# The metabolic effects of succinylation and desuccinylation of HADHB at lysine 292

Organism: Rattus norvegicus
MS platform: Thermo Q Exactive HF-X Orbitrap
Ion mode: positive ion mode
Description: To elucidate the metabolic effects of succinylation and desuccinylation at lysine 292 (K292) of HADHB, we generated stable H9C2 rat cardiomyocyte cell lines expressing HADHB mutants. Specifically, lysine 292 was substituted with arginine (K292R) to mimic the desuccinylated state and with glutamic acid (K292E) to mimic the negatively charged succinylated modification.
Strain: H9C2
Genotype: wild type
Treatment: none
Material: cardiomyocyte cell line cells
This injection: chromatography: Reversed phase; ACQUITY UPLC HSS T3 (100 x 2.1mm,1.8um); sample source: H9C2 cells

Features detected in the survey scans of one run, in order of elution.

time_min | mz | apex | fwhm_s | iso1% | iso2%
4.40 | 794.443 | 9.1e5 | 7 | - | -
4.40 | 620.004 | 9.0e5 | 8 | 146 | -
4.41 | 243.157 | 8.7e5 | 5 | - | -
4.41 | 149.096 | 8.5e5 | 52 | - | -
4.42 | 166.106 | 4.3e6 | 5 | - | -
4.42 | 353.187 | 4.0e6 | 5 | - | -
4.42 | 340.158 | 3.7e6 | 4 | - | -
4.42 | 129.128 | 3.0e6 | 14 | - | -
4.42 | 314.179 | 2.5e6 | 5 | - | -
4.42 | 210.185 | 2.0e6 | 5 | - | -
4.42 | 82.800 | 1.1e6 | 4 | - | -
4.42 | 267.158 | 1.0e6 | 61 | - | -
4.42 | 684.198 | 8.9e5 | 17 | - | -
4.44 | 621.448 | 1.7e6 | 4 | - | -
4.44 | 589.299 | 1.0e6 | 4 | - | -
4.45 | 198.005 | 4.4e6 | 5 | - | -
4.45 | 345.221 | 2.8e6 | 4 | - | -
4.45 | 687.592 | 1.0e6 | 10 | - | -
4.46 | 183.078 | 6.9e6 | 5 | - | -
4.46 | 881.496 | 1.8e6 | 6 | - | -
4.49 | 659.899 | 1.7e6 | 21 | - | -
4.50 | 163.075 | 3.5e6 | 5 | - | -
4.50 | 210.021 | 1.0e6 | 4 | - | -
4.50 | 202.181 | 1.0e6 | 3 | - | -
4.50 | 425.137 | 9.3e5 | 6 | - | -
4.51 | 526.223 | 1.6e6 | 4 | - | -
4.51 | 123.041 | 1.3e6 | 124 | - | -
4.51 | 316.284 | 1.1e6 | 8 | - | -
4.51 | 298.146 | 9.9e5 | 17 | - | -
4.54 | 91.055 | 4.0e6 | 17 | - | -
4.54 | 187.065 | 1.5e6 | 8 | - | -
4.54 | 130.123 | 1.4e6 | 4 | - | -
4.54 | 709.937 | 1.3e6 | 8 | - | -
4.54 | 83.055 | 8.9e5 | 10 | - | -
4.55 | 190.159 | 1.1e7 | 9 | 15 | -
4.55 | 144.138 | 9.4e6 | 4 | - | -
4.55 | 105.070 | 2.9e6 | 10 | - | -
4.55 | 99.081 | 2.4e6 | 6 | - | -
4.55 | 239.125 | 2.2e6 | 8 | - | -
4.55 | 178.035 | 9.6e5 | 3 | - | -
4.56 | 157.025 | 4.9e6 | 5 | - | -
4.56 | 131.086 | 3.9e6 | 7 | - | -
4.56 | 307.111 | 3.7e6 | 7 | - | -
4.56 | 117.070 | 2.6e6 | 8 | - | -
4.56 | 291.236 | 2.1e6 | 6 | - | -
4.56 | 165.011 | 1.7e6 | 4 | - | -
4.57 | 881.661 | 2.2e6 | 5 | - | -
4.57 | 755.761 | 1.3e6 | 4 | - | -
4.57 | 177.539 | 9.7e5 | 6 | - | -
4.57 | 260.143 | 9.1e5 | 9 | - | -
4.59 | 171.150 | 3.9e6 | 8 | - | -
4.59 | 225.042 | 1.7e6 | 5 | - | -
4.59 | 83.066 | 9.5e5 | 7 | - | -
4.60 | 156.138 | 1.3e6 | 9 | - | -
4.61 | 933.284 | 2.5e6 | 9 | - | -
4.61 | 95.050 | 1.9e6 | 7 | - | -
4.61 | 233.116 | 1.7e6 | 7 | - | -
4.61 | 243.157 | 1.6e6 | 5 | - | -
4.61 | 267.123 | 1.4e6 | 6 | - | -
4.61 | 516.184 | 1.0e6 | 11 | - | -
4.62 | 254.121 | 2.2e6 | 4 | - | -
4.62 | 556.231 | 1.5e6 | 4 | - | -
4.62 | 172.170 | 1.3e6 | 9 | - | -
4.64 | 251.164 | 1.6e6 | 19 | - | -
4.64 | 659.826 | 1.3e6 | 8 | - | -
4.64 | 309.167 | 9.3e5 | 24 | - | -
4.65 | 173.086 | 2.4e6 | 5 | - | -
4.65 | 318.300 | 2.1e6 | 10 | - | -
4.65 | 196.017 | 1.3e6 | 214 | - | -
4.65 | 295.152 | 1.1e6 | 18 | - | -
4.65 | 209.118 | 9.1e5 | 6 | - | -
4.66 | 318.174 | 5.4e6 | 6 | 17 | -
4.66 | 714.639 | 1.1e6 | 6 | 95 | -
4.66 | 138.091 | 8.5e5 | 4 | - | -
4.67 | 367.238 | 1.2e6 | 8 | - | -
4.67 | 537.166 | 1.0e6 | 10 | - | -
4.67 | 307.083 | 8.4e5 | 7 | - | -
4.69 | 621.192 | 1.4e6 | 11 | - | -
4.69 | 272.258 | 1.1e6 | 7 | - | -
4.69 | 136.112 | 8.4e5 | 53 | - | -
4.70 | 357.087 | 1.0e7 | 5 | 17 | -
4.70 | 114.038 | 8.7e6 | 7 | - | -
4.70 | 307.111 | 4.4e6 | 5 | - | -
4.70 | 461.163 | 3.4e6 | 4 | 27 | -
4.70 | 181.122 | 3.3e6 | 16 | - | -
4.70 | 189.069 | 2.2e6 | 4 | - | -
4.70 | 236.043 | 1.9e6 | 5 | - | -
4.70 | 326.140 | 1.3e6 | 4 | - | -
4.71 | 352.134 | 4.4e6 | 6 | - | -
4.71 | 228.057 | 1.6e6 | 6 | - | -
4.71 | 248.570 | 1.3e6 | 4 | - | -
4.71 | 216.160 | 1.1e6 | 14 | - | -
4.71 | 215.530 | 1.1e6 | 3 | - | -
4.71 | 142.033 | 1.0e6 | 5 | - | -
4.71 | 684.198 | 1.0e6 | 36 | - | -
4.72 | 232.101 | 2.0e6 | 5 | - | -
4.72 | 269.175 | 1.0e6 | 23 | - | -
4.74 | 177.127 | 2.5e6 | 6 | - | -
4.74 | 881.546 | 1.9e6 | 12 | - | -
4.74 | 146.019 | 1.5e6 | 174 | - | -
